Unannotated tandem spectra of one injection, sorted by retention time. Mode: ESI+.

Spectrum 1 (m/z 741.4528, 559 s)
mz <- c(741.456, 285.243, 559.435, 739.490, 520.406, 211.207, 581.418, 511.298, 121.102, 119.086, 577.450, 229.144, 479.366, 560.449)
int <- c(100, 14, 11, 8, 6, 6, 6, 6, 6, 6, 5, 5, 5, 5)

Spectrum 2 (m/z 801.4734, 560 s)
mz <- c(801.478, 315.102, 716.407, 289.147, 497.313, 634.319, 633.326, 635.374, 414.279, 591.317, 715.405, 282.290, 523.247, 469.279)
int <- c(100, 55, 44, 36, 35, 32, 31, 30, 30, 29, 27, 26, 25, 25)

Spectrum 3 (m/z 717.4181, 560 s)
mz <- c(717.420, 597.473, 559.437, 598.478, 300.171, 558.469, 466.534, 377.236, 439.353, 714.575, 715.457, 107.048, 109.026, 275.209)
int <- c(100, 65, 22, 20, 14, 13, 12, 12, 12, 11, 11, 10, 10, 10)

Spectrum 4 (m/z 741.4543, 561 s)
mz <- c(741.452, 285.240, 721.483, 519.403, 739.496, 559.429, 560.438, 439.343, 739.437, 158.964, 235.173, 183.113, 335.253, 438.244)
int <- c(100, 12, 8, 7, 7, 6, 6, 5, 5, 5, 4, 4, 4, 4)

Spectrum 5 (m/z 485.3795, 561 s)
mz <- c(485.379, 282.302, 483.335, 423.262, 264.180, 346.857, 350.171, 249.191, 482.906, 146.077, 287.985, 427.727, 199.093, 415.317)
int <- c(100, 7, 6, 6, 5, 5, 5, 5, 5, 5, 5, 5, 5, 5)

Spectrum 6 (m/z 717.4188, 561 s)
mz <- c(717.419, 597.471, 598.471, 715.467, 556.453, 291.145, 299.195, 232.092, 376.292, 579.272, 275.211, 499.821, 686.493, 211.158)
int <- c(100, 55, 24, 15, 14, 10, 10, 10, 10, 9, 9, 9, 9, 9)

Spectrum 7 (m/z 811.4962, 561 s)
mz <- c(811.494, 808.532, 809.523, 807.525, 520.300, 741.449, 808.579, 742.453, 503.244, 256.253, 305.173, 255.199, 534.276, 654.776)
int <- c(100, 32, 18, 15, 14, 14, 13, 12, 11, 11, 11, 10, 10, 10)

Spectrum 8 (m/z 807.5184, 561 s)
mz <- c(805.502, 807.520, 741.460, 804.494, 803.472, 703.405, 567.304, 497.309, 551.274, 492.254, 113.130, 581.317, 201.045, 393.302)
int <- c(100, 54, 25, 22, 19, 18, 17, 16, 15, 15, 12, 12, 12, 12)

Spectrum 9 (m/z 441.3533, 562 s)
mz <- c(441.356, 439.303, 275.997, 438.503, 116.986, 438.745, 160.086, 335.301, 215.057, 288.929, 439.504, 246.796, 329.130, 303.087)
int <- c(100, 10, 8, 8, 7, 7, 7, 7, 6, 6, 6, 6, 6, 6)

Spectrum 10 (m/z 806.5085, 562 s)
mz <- c(806.506, 802.481, 497.304, 803.485, 703.395, 741.458, 555.298, 609.362, 677.388, 315.105, 757.436, 717.444, 495.289, 704.404)
int <- c(100, 45, 41, 37, 27, 24, 22, 22, 21, 18, 18, 18, 18, 18)

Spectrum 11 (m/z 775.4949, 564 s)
mz <- c(775.490, 653.373, 541.288, 684.842, 335.177, 475.221, 679.396, 637.434, 469.281, 761.498, 183.118, 759.442, 773.504, 522.586)
int <- c(100, 35, 25, 23, 22, 22, 22, 21, 21, 21, 20, 20, 20, 20)

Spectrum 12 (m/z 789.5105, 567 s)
mz <- c(789.513, 787.495, 495.293, 313.272, 226.950, 535.285, 311.256, 312.254, 786.541, 529.386, 295.283, 508.542, 784.027, 521.338)
int <- c(100, 13, 10, 8, 6, 6, 5, 5, 5, 5, 4, 4, 4, 4)

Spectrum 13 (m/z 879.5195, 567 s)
mz <- c(671.340, 879.513, 877.503, 672.341, 543.287, 791.427, 673.341, 369.116, 709.390, 792.436, 808.524, 793.433, 545.306, 559.279)
int <- c(100, 57, 55, 36, 35, 28, 24, 21, 18, 17, 16, 15, 15, 14)

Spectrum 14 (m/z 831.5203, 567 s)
mz <- c(831.521, 829.504, 743.429, 519.294, 647.374, 591.317, 425.218, 371.169, 813.494, 593.327, 761.470, 762.497, 495.296, 744.446)
int <- c(100, 42, 33, 28, 20, 19, 17, 16, 15, 15, 15, 14, 14, 13)

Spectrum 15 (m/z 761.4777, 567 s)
mz <- c(761.481, 469.277, 315.188, 533.267, 505.398, 311.258, 535.291, 145.105, 470.275, 517.267, 313.279, 748.517, 245.161, 489.300)
int <- c(100, 18, 17, 16, 11, 11, 9, 8, 7, 6, 6, 5, 5, 5)

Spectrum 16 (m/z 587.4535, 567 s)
mz <- c(587.451, 585.411, 521.329, 573.481, 333.236, 564.238, 259.209, 78.971, 234.187, 245.161, 191.183, 358.199, 149.134, 197.132)
int <- c(100, 36, 15, 12, 11, 9, 8, 8, 8, 8, 8, 7, 7, 7)

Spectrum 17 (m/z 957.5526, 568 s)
mz <- c(957.550, 655.327, 705.346, 656.326, 796.502, 706.357, 955.596, 955.552, 795.496, 657.340, 163.111, 187.104, 282.205, 955.043)
int <- c(100, 15, 9, 7, 4, 3, 3, 3, 2, 2, 2, 2, 2, 2)

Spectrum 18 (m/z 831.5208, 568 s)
mz <- c(831.517, 743.432, 519.290, 744.437, 829.507, 592.317, 465.207, 661.384, 371.170, 591.308, 765.449, 813.510, 315.100, 425.204)
int <- c(100, 39, 26, 21, 19, 12, 11, 11, 9, 9, 9, 9, 8, 6)

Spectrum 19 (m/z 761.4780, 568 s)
mz <- c(761.478, 469.271, 349.240, 489.244, 243.081, 517.282, 545.423, 522.601, 759.464, 505.382, 747.499, 599.468, 243.101, 759.550)
int <- c(100, 21, 12, 8, 7, 7, 7, 7, 6, 6, 6, 6, 6, 6)

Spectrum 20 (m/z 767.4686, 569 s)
mz <- c(765.451, 767.468, 507.397, 313.270, 763.487, 490.241, 764.487, 498.896, 603.467, 311.253, 217.155, 586.455, 158.963, 750.528)
int <- c(100, 96, 41, 38, 30, 27, 27, 22, 21, 21, 19, 19, 19, 17)

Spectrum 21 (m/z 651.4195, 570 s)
mz <- c(651.420, 370.183, 274.214, 304.222, 369.175, 162.088, 371.185, 275.216, 290.206, 649.411)
int <- c(100, 3, 2, 2, 1, 1, 1, 1, 1, 1)

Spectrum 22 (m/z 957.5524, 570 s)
mz <- c(957.553, 655.328, 795.500, 656.317, 313.276, 705.338, 657.331, 706.335, 515.237, 670.603, 144.080, 383.138, 941.585, 955.578)
int <- c(100, 17, 8, 5, 5, 5, 4, 4, 3, 3, 3, 3, 3, 3)

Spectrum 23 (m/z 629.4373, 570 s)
mz <- c(282.188, 629.433, 597.412, 566.384, 236.201, 598.409, 283.190, 565.382, 465.354, 311.253, 237.197, 359.217, 609.396, 360.215)
int <- c(100, 85, 61, 27, 25, 24, 23, 23, 18, 16, 15, 15, 13, 13)

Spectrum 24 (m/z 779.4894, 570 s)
mz <- c(779.488, 733.440, 653.383, 541.295, 693.417, 385.185, 470.280, 469.277, 525.324, 185.040, 201.035, 373.104, 555.314, 583.341)
int <- c(100, 28, 25, 24, 23, 21, 18, 18, 17, 17, 15, 14, 14, 14)

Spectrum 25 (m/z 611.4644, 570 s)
mz <- c(611.459, 309.243, 608.279, 609.402, 267.207, 558.462, 201.160, 191.153, 216.144, 187.154, 360.890, 119.084, 149.095, 178.138)
int <- c(100, 64, 50, 46, 43, 41, 39, 37, 37, 36, 35, 33, 33, 33)

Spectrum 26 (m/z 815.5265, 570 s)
mz <- c(815.521, 813.514, 537.303, 226.953, 811.502, 447.855, 234.134, 539.326, 121.099, 341.224, 813.321, 497.308, 249.148, 287.024)
int <- c(100, 34, 14, 14, 14, 12, 12, 11, 11, 11, 11, 10, 10, 10)

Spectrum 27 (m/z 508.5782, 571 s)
mz <- c(508.578, 505.417, 496.840, 354.172, 467.247, 328.117, 453.801, 256.258, 258.280, 434.221, 506.442, 412.372, 256.309, 283.216)
int <- c(100, 8, 7, 7, 7, 6, 6, 6, 6, 5, 5, 5, 5, 5)

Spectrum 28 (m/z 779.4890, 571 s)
mz <- c(779.493, 761.482, 653.392, 733.451, 776.529, 734.448, 314.274, 775.478, 777.474, 763.502, 614.497, 597.347, 601.441, 373.112)
int <- c(100, 24, 14, 12, 12, 11, 11, 10, 10, 9, 8, 8, 7, 7)

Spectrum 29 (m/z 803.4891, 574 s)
mz <- c(803.488, 675.370, 497.305, 758.450, 757.447, 676.374, 593.325, 679.410, 801.491, 494.563, 677.373, 313.274, 729.441, 785.486)
int <- c(100, 32, 15, 13, 12, 11, 6, 6, 5, 5, 5, 4, 4, 4)

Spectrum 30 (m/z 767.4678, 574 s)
mz <- c(767.470, 765.501, 764.494, 313.266, 430.909, 201.111, 311.252, 763.494, 601.454, 464.382, 215.151, 149.097, 289.149, 461.320)
int <- c(100, 25, 13, 13, 12, 10, 9, 8, 8, 7, 7, 7, 7, 7)

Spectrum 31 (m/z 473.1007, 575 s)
mz <- c(471.104, 473.103, 172.114, 116.053, 204.078, 288.033, 173.119, 416.257, 133.924, 383.286, 337.272, 467.776, 268.018, 471.317)
int <- c(100, 80, 37, 18, 12, 8, 8, 8, 7, 7, 7, 7, 6, 6)

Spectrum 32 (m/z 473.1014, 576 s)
mz <- c(471.104, 473.103, 172.116, 173.117, 471.324, 471.372, 286.033, 470.415, 469.409, 451.227, 414.776, 218.071, 174.109, 356.228)
int <- c(100, 84, 28, 14, 13, 10, 10, 10, 9, 7, 7, 7, 6, 6)

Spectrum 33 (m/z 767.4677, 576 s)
mz <- c(767.470, 498.915, 335.260, 226.944, 461.327, 764.482, 583.419, 201.110, 497.305, 335.203, 287.189, 171.121, 311.268, 605.374)
int <- c(100, 31, 21, 16, 16, 14, 14, 13, 13, 12, 12, 11, 11, 11)

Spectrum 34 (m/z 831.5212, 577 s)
mz <- c(831.522, 705.416, 785.477, 521.307, 703.401, 745.452, 829.507, 813.510, 786.482, 706.422, 704.404, 593.329, 425.172, 522.304)
int <- c(100, 12, 11, 10, 9, 7, 7, 6, 5, 5, 4, 3, 3, 3)

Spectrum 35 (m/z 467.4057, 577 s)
mz <- c(467.406, 242.282, 193.092, 286.037, 430.244, 226.951, 388.227, 137.098, 105.074, 351.234, 128.146, 116.056, 415.738, 449.398)
int <- c(100, 2, 2, 2, 2, 2, 2, 1, 1, 1, 1, 1, 1, 1)

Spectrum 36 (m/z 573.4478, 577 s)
mz <- c(573.447, 285.240, 210.112, 443.369, 553.408, 272.267, 571.388, 287.075, 211.002, 95.084, 555.409, 229.193, 537.340, 218.124)
int <- c(100, 9, 8, 7, 7, 6, 6, 6, 6, 5, 5, 5, 5, 5)

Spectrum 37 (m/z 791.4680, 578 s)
mz <- c(791.468, 489.245, 543.291, 787.487, 337.271, 789.504, 788.499, 571.437, 490.246, 612.471, 773.530, 544.300, 521.299, 491.252)
int <- c(100, 25, 12, 8, 6, 6, 5, 5, 4, 3, 3, 3, 3, 3)

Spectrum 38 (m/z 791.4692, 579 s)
mz <- c(791.470, 489.247, 543.292, 490.247, 788.497, 305.212, 545.296, 243.083, 789.503, 337.279, 337.306, 127.039, 544.301, 469.267)
int <- c(100, 24, 7, 5, 3, 3, 3, 2, 2, 2, 2, 2, 2, 2)

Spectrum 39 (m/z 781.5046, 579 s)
mz <- c(781.505, 693.417, 779.494, 541.301, 469.276, 301.084, 555.304, 652.412, 371.164, 763.498, 470.283, 651.399, 542.299, 315.099)
int <- c(100, 43, 29, 26, 22, 19, 17, 15, 14, 13, 13, 12, 10, 9)

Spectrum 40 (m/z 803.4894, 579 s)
mz <- c(803.487, 717.415, 497.309, 595.342, 675.376, 315.093, 495.293, 301.089, 313.272, 635.382, 718.422, 109.103, 757.436, 678.396)
int <- c(100, 19, 14, 14, 13, 13, 11, 10, 10, 9, 9, 9, 9, 9)

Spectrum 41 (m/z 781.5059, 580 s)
mz <- c(781.510, 693.418, 763.495, 469.278, 694.417, 541.299, 652.415, 779.492, 371.168, 764.500, 597.358, 695.428, 542.305, 611.378)
int <- c(100, 16, 7, 7, 6, 6, 4, 4, 4, 3, 3, 3, 3, 2)

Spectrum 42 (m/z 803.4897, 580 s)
mz <- c(803.493, 717.416, 497.313, 595.350, 498.308, 636.384, 785.477, 719.444, 596.352, 675.366, 718.421, 676.383, 800.574, 801.552)
int <- c(100, 53, 39, 26, 22, 21, 19, 17, 16, 14, 14, 14, 13, 13)

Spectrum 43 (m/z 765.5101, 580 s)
mz <- c(765.511, 763.499, 469.275, 762.471, 313.271, 537.298, 470.285, 226.956, 601.443, 761.447, 285.243, 319.218, 218.136, 339.282)
int <- c(100, 20, 16, 11, 9, 9, 9, 7, 7, 6, 6, 6, 5, 5)

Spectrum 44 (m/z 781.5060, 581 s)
mz <- c(781.508, 693.419, 469.277, 779.495, 541.298, 764.497, 763.494, 694.422, 470.281, 349.236, 301.091, 555.312, 765.504, 542.302)
int <- c(100, 11, 6, 6, 5, 5, 4, 4, 3, 3, 3, 3, 3, 3)

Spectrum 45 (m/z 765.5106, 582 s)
mz <- c(765.511, 469.275, 470.278, 763.498, 313.273, 537.302, 761.446, 211.206, 762.464, 522.600, 538.307, 647.176, 205.123, 471.281)
int <- c(100, 25, 15, 12, 12, 11, 5, 4, 4, 4, 4, 4, 3, 3)

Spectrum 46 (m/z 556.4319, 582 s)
mz <- c(556.435, 553.387, 345.226, 553.879, 340.339, 151.053, 311.244, 226.951, 373.199, 309.240, 311.303, 350.322, 409.424, 422.294)
int <- c(100, 8, 6, 6, 5, 5, 5, 5, 5, 5, 5, 5, 5, 5)

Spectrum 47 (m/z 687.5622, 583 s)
mz <- c(687.563, 313.270, 685.438, 523.392, 242.166, 389.126, 667.469, 285.188, 285.166, 685.604, 265.078, 336.057, 379.183, 485.988)
int <- c(100, 13, 9, 9, 7, 6, 6, 6, 6, 5, 5, 5, 5, 5)

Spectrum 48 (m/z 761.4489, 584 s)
mz <- c(761.450, 469.278, 313.268, 585.447, 522.600, 759.509, 537.291, 226.953, 289.136, 225.118, 603.493, 242.194, 495.550, 527.275)
int <- c(100, 56, 48, 41, 30, 29, 24, 23, 23, 21, 21, 20, 20, 20)

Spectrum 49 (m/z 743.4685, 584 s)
mz <- c(743.465, 741.453, 229.144, 285.242, 491.263, 253.159, 226.951, 493.272, 277.209, 369.187, 417.268, 93.068, 583.409, 677.496)
int <- c(100, 44, 13, 12, 12, 12, 11, 11, 10, 10, 9, 9, 8, 8)

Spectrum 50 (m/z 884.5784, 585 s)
mz <- c(884.578, 753.474, 755.486, 754.487, 880.533, 756.496, 569.334, 881.532, 497.239, 475.326, 497.299, 882.521, 882.593, 447.198)
int <- c(100, 76, 68, 46, 46, 46, 40, 30, 26, 25, 24, 23, 21, 21)

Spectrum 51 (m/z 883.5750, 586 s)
mz <- c(883.573, 880.521, 755.485, 879.521, 473.099, 753.472, 881.520, 754.474, 712.369, 756.494, 711.383, 185.040, 499.257, 226.952)
int <- c(100, 35, 26, 20, 18, 17, 14, 13, 8, 8, 8, 8, 8, 7)

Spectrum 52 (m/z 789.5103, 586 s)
mz <- c(787.496, 789.508, 497.310, 489.243, 498.307, 335.258, 786.598, 785.550, 431.288, 533.266, 605.462, 466.526, 336.279, 226.953)
int <- c(100, 81, 36, 22, 14, 14, 14, 12, 12, 12, 12, 11, 10, 10)

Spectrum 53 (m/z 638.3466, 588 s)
mz <- c(638.346, 462.234, 226.948, 434.236, 636.152, 620.329, 475.258, 203.050, 144.016, 610.354, 612.384, 600.522, 476.250, 447.245)
int <- c(100, 12, 11, 10, 9, 9, 8, 7, 7, 7, 7, 7, 7, 7)

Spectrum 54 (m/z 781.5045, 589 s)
mz <- c(781.503, 779.476, 653.390, 469.277, 301.092, 611.344, 654.387, 693.421, 336.177, 475.230, 349.233, 476.235, 691.409, 285.244)
int <- c(100, 76, 68, 41, 31, 29, 29, 29, 23, 22, 18, 17, 17, 16)

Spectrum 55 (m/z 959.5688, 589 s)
mz <- c(959.566, 681.343, 682.340, 957.553, 797.502, 592.341, 267.125, 281.183, 580.369, 629.154, 789.503, 956.542, 901.151, 362.925)
int <- c(100, 13, 9, 7, 4, 3, 3, 3, 3, 3, 3, 3, 3, 3)

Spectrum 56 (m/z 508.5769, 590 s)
mz <- c(508.576, 284.294, 256.269, 377.215, 210.109, 142.940, 269.799, 475.369, 478.851, 363.780, 395.372, 300.828, 226.953, 381.390)
int <- c(100, 11, 11, 8, 7, 7, 6, 6, 6, 5, 5, 5, 5, 5)

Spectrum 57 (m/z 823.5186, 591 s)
mz <- c(823.518, 349.197, 497.306, 567.274, 568.283, 821.572, 820.510, 268.223, 467.108, 595.241, 129.092, 259.083, 697.456, 821.510)
int <- c(100, 22, 12, 9, 9, 9, 8, 7, 6, 6, 6, 6, 6, 6)

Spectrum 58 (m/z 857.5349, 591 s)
mz <- c(857.535, 855.503, 787.501, 789.516, 731.448, 791.479, 790.508, 769.460, 185.041, 269.172, 239.069, 619.327, 689.390, 289.111)
int <- c(100, 23, 17, 15, 11, 11, 10, 10, 10, 9, 9, 9, 9, 9)

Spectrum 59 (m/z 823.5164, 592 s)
mz <- c(823.517, 821.516, 497.302, 567.270, 662.473, 640.453, 349.202, 313.270, 696.439, 761.487, 541.343, 557.276, 820.539, 821.451)
int <- c(100, 7, 6, 6, 4, 4, 4, 4, 4, 3, 3, 3, 3, 3)

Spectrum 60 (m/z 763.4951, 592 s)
mz <- c(763.494, 469.275, 761.454, 535.286, 489.238, 470.282, 285.242, 536.293, 585.488, 465.357, 759.921, 603.438, 522.595, 337.166)
int <- c(100, 14, 11, 10, 8, 8, 6, 5, 5, 5, 5, 5, 5, 5)

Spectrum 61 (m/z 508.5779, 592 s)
mz <- c(508.582, 506.550, 256.297, 349.193, 236.234, 270.339, 465.377, 500.284, 195.066, 228.116, 295.146, 494.447, 453.790, 371.156)
int <- c(100, 17, 12, 12, 11, 11, 11, 10, 10, 10, 9, 9, 9, 9)

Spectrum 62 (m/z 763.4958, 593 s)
mz <- c(763.496, 489.243, 519.293, 469.278, 470.277, 535.286, 335.256, 761.470, 317.207, 285.238, 490.251, 211.200, 536.284, 277.206)
int <- c(100, 25, 22, 17, 8, 8, 6, 6, 5, 5, 5, 4, 4, 4)

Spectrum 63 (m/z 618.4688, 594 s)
mz <- c(618.471, 450.319, 320.257, 150.066, 615.444, 421.317, 294.237, 392.277, 391.291, 534.456, 616.445, 404.318, 311.155, 330.237)
int <- c(100, 27, 19, 18, 14, 12, 12, 11, 10, 10, 10, 10, 9, 9)

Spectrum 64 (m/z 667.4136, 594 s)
mz <- c(599.427, 665.494, 600.433, 621.419, 664.928, 665.407, 288.030, 190.120, 367.217, 534.410, 599.486, 622.471, 393.202, 517.227)
int <- c(100, 35, 31, 23, 17, 15, 12, 12, 11, 11, 10, 10, 10, 10)

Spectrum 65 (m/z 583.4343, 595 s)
mz <- c(583.435, 335.258, 231.170, 565.416, 145.101, 337.275, 213.165, 262.254, 157.102, 187.143, 217.195, 336.256, 232.177, 313.274)
int <- c(100, 73, 23, 18, 18, 16, 14, 12, 11, 11, 11, 10, 10, 9)

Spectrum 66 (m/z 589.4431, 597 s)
mz <- c(589.440, 159.115, 587.421, 333.203, 411.413, 569.468, 152.153, 587.471, 107.085, 334.216, 574.474, 331.231, 149.136, 109.098)
int <- c(100, 16, 16, 13, 13, 12, 12, 11, 11, 10, 10, 10, 9, 9)

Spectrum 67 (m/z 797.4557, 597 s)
mz <- c(761.478, 797.457, 762.480, 763.494, 795.523, 743.455, 480.537, 226.952, 533.271, 451.240, 794.540, 247.172, 263.256, 660.811)
int <- c(100, 76, 41, 18, 12, 11, 11, 10, 9, 9, 9, 8, 8, 8)

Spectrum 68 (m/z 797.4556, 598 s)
mz <- c(761.475, 762.481, 797.460, 794.559, 795.501, 793.581, 480.548, 795.567, 794.489, 647.601, 371.191, 430.898, 184.882, 505.266)
int <- c(100, 44, 38, 17, 16, 15, 14, 11, 10, 10, 9, 8, 8, 8)

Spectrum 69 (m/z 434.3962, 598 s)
mz <- c(434.396, 184.886, 159.005, 219.217, 293.900, 158.965, 124.934, 290.118, 341.214, 223.109, 160.011, 173.014, 185.885, 416.294)
int <- c(100, 9, 9, 7, 6, 6, 5, 5, 5, 5, 5, 5, 4, 4)

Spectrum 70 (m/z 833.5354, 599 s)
mz <- c(767.470, 768.476, 489.246, 833.538, 519.292, 769.474, 490.251, 703.406, 831.520, 744.433, 522.595, 717.471, 745.451, 593.325)
int <- c(100, 51, 24, 19, 19, 19, 14, 12, 11, 10, 9, 9, 8, 8)

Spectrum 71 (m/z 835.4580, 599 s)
mz <- c(767.473, 768.476, 769.477, 522.601, 833.548, 489.253, 523.594, 745.449, 226.952, 519.287, 593.336, 490.252, 746.459, 520.299)
int <- c(100, 42, 19, 17, 17, 15, 13, 10, 9, 9, 9, 8, 8, 7)

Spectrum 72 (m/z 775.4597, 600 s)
mz <- c(775.462, 655.514, 133.103, 656.512, 494.563, 522.589, 163.151, 448.182, 402.699, 771.597, 118.091, 284.299, 286.119, 608.379)
int <- c(100, 36, 15, 12, 11, 10, 10, 10, 9, 9, 9, 9, 9, 9)

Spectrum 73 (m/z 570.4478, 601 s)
mz <- c(570.446, 541.353, 290.211, 530.528, 295.099, 158.967, 532.847, 247.194, 162.094, 178.084, 430.911, 159.969, 490.380, 187.146)
int <- c(100, 10, 8, 7, 7, 7, 7, 7, 6, 6, 6, 6, 6, 6)

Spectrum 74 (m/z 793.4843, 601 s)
mz <- c(793.487, 791.527, 313.268, 517.279, 518.276, 791.450, 789.516, 790.505, 497.305, 337.268, 762.499, 761.484, 480.554, 688.932)
int <- c(100, 17, 11, 9, 8, 7, 6, 6, 5, 4, 4, 4, 4, 3)

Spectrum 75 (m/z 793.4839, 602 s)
mz <- c(793.484, 491.255, 791.525, 517.275, 497.302, 543.290, 499.320, 544.302, 790.526, 333.241, 138.097, 459.261, 612.469, 789.509)
int <- c(100, 33, 27, 18, 17, 13, 12, 9, 9, 8, 7, 7, 7, 7)

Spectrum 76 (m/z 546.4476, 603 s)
mz <- c(546.448, 193.013, 305.136, 498.443, 526.463, 517.847, 306.137, 446.357, 272.244, 305.100, 420.336, 113.131, 323.145, 390.064)
int <- c(100, 22, 21, 11, 11, 9, 9, 9, 9, 9, 9, 9, 9, 9)

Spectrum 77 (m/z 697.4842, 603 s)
mz <- c(697.482, 695.488, 430.934, 408.231, 679.555, 359.149, 305.205, 695.555, 384.323, 158.990, 307.127, 550.317, 630.450, 694.522)
int <- c(100, 8, 8, 8, 7, 7, 7, 7, 6, 6, 6, 6, 6, 6)

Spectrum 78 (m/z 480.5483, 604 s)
mz <- c(480.551, 339.220, 438.329, 478.341, 189.013, 447.085, 210.220, 441.143, 478.242, 477.351, 478.389, 242.281, 95.084, 257.303)
int <- c(100, 6, 6, 6, 5, 5, 5, 5, 5, 5, 5, 5, 4, 4)

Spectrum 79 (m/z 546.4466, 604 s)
mz <- c(546.448, 305.137, 306.138, 194.019, 193.012, 211.037, 531.461, 275.241, 323.146, 105.071, 482.415, 91.054, 129.065, 356.683)
int <- c(100, 23, 16, 14, 10, 9, 9, 8, 8, 8, 8, 8, 8, 8)

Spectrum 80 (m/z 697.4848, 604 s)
mz <- c(697.484, 695.458, 192.145, 141.086, 360.154, 91.054, 682.283, 248.103, 308.235, 158.962, 277.190, 656.674, 145.086, 680.532)
int <- c(100, 13, 11, 11, 11, 10, 10, 9, 9, 9, 9, 9, 9, 9)

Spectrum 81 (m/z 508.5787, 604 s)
mz <- c(508.574, 256.260, 284.295, 257.268, 285.297, 251.254, 505.311, 506.766, 151.119, 411.197, 286.303, 250.248, 239.063, 467.351)
int <- c(100, 19, 8, 8, 7, 6, 6, 6, 5, 5, 5, 5, 5, 5)

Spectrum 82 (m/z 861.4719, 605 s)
mz <- c(793.483, 794.488, 795.491, 491.260, 796.484, 492.265, 299.070, 815.465, 543.292, 791.524, 857.531, 792.529, 817.446, 858.535)
int <- c(100, 56, 24, 18, 14, 10, 10, 9, 7, 6, 5, 5, 4, 4)

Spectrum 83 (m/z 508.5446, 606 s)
mz <- c(508.545, 256.265, 506.547, 231.092, 297.308, 505.453, 141.877, 148.081, 196.146, 506.460, 421.332, 284.336, 207.097, 163.056)
int <- c(100, 10, 5, 5, 4, 3, 3, 3, 3, 3, 3, 3, 3, 3)

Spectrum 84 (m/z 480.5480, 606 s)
mz <- c(480.547, 380.256, 193.192, 256.296, 317.106, 221.221, 172.117, 388.395, 478.244, 292.294, 158.959, 96.088, 242.286, 320.860)
int <- c(100, 7, 6, 5, 5, 5, 5, 5, 5, 4, 4, 4, 4, 4)

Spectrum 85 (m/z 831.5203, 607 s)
mz <- c(831.518, 497.304, 663.406, 664.403, 551.285, 703.436, 704.442, 785.483, 373.109, 703.383, 829.505, 569.328, 537.293, 786.482)
int <- c(100, 35, 15, 15, 15, 15, 14, 12, 12, 12, 12, 11, 10, 10)

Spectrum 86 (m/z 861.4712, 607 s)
mz <- c(793.481, 794.485, 795.489, 491.257, 791.516, 792.527, 495.298, 815.465, 859.525, 393.296, 858.538, 497.312, 857.528, 543.289)
int <- c(100, 51, 23, 18, 17, 14, 12, 10, 9, 8, 8, 8, 7, 7)

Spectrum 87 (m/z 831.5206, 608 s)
mz <- c(831.518, 745.444, 497.308, 498.306, 663.406, 746.447, 786.487, 785.474, 551.269, 813.497, 315.106, 569.320, 747.447, 489.206)
int <- c(100, 44, 40, 27, 27, 23, 13, 12, 11, 11, 11, 11, 10, 10)

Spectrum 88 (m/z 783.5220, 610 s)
mz <- c(783.523, 469.275, 385.187, 541.294, 765.512, 301.085, 555.311, 779.526, 313.270, 401.132, 373.106, 367.248, 387.125, 181.047)
int <- c(100, 24, 21, 18, 14, 13, 12, 12, 10, 9, 9, 8, 8, 7)

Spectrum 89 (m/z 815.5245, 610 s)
mz <- c(815.529, 811.479, 813.521, 536.311, 135.080, 395.278, 497.304, 813.653, 147.003, 199.011, 348.145, 509.564, 745.610, 327.223)
int <- c(100, 17, 14, 12, 12, 12, 12, 12, 11, 11, 11, 11, 11, 11)

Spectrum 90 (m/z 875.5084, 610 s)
mz <- c(451.375, 452.376, 807.515, 830.511, 762.494, 829.513, 453.388, 808.525, 573.262, 761.475, 743.467, 745.463, 538.304, 484.207)
int <- c(100, 51, 25, 17, 16, 12, 12, 11, 11, 10, 10, 9, 9, 9)

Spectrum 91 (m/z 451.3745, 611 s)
mz <- c(451.375, 206.874, 360.319, 394.223, 449.327, 434.325, 259.103, 413.270, 224.186, 414.268, 393.733, 151.007, 449.191)
int <- c(100, 7, 6, 6, 6, 5, 5, 5, 5, 4, 4, 4, 3)

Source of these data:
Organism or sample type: Cyanobacteria
Mass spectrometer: maXis
Preparation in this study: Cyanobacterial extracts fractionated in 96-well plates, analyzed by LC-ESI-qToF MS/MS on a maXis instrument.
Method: LC-ESI-qToF MS/MS, maXis
Title: Cyanobacteria
